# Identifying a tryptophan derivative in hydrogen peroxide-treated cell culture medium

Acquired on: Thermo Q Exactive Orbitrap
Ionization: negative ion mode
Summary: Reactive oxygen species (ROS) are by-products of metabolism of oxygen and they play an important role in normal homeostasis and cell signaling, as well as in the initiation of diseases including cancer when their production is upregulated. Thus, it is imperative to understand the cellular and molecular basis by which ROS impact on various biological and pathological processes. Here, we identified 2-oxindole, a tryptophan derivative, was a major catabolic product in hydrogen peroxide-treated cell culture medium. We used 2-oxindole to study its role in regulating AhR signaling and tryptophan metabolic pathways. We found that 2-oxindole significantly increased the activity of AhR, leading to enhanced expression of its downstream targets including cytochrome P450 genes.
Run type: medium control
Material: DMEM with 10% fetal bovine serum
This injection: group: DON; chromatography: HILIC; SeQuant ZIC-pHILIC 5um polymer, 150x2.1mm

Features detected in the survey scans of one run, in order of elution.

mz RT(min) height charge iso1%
215.0933 5.39 3.8e4 - -
126.0298 5.39 3.8e4 - -
199.0620 5.39 3.7e4 - -
124.0586 5.39 3.7e4 - -
143.0816 5.39 3.6e4 - -
206.0678 5.39 3.6e4 - -
94.9966 5.39 3.5e4 - -
173.0654 5.39 3.4e4 - -
214.0922 5.39 3.3e4 - -
185.0463 5.39 3.1e4 - -
93.0277 5.39 3.0e4 - -
213.0778 5.39 3.0e4 - -
254.1158 5.39 3.0e4 - -
218.0679 5.39 3.0e4 - -
226.1095 5.39 2.9e4 - -
85.9985 5.39 2.9e4 - -
228.1000 5.39 2.9e4 - -
212.0573 5.39 2.7e4 - -
190.0615 5.39 2.6e4 - -
186.0414 5.39 2.6e4 - -
244.0838 5.39 2.6e4 - -
227.0683 5.39 2.5e4 - -
83.0377 5.39 2.4e4 - -
281.1157 5.39 2.4e4 - -
259.0948 5.39 2.4e4 - -
195.0670 5.39 2.4e4 - -
296.1266 5.39 2.3e4 - -
107.0154 5.42 8.9e4 - -
149.0823 5.42 5.3e4 - -
122.0542 5.42 4.3e4 - -
79.0290 5.42 4.2e4 - -
119.0478 5.42 2.5e4 - -
82.0480 5.42 2.5e4 - -
164.0345 5.44 1.0e5 - -
127.0390 5.44 5.0e4 - -
229.1442 5.44 4.1e4 - -
114.0675 5.44 3.1e4 - -
134.9941 5.44 2.7e4 - -
227.1398 5.44 2.4e4 - -
119.0703 5.44 2.2e4 - -
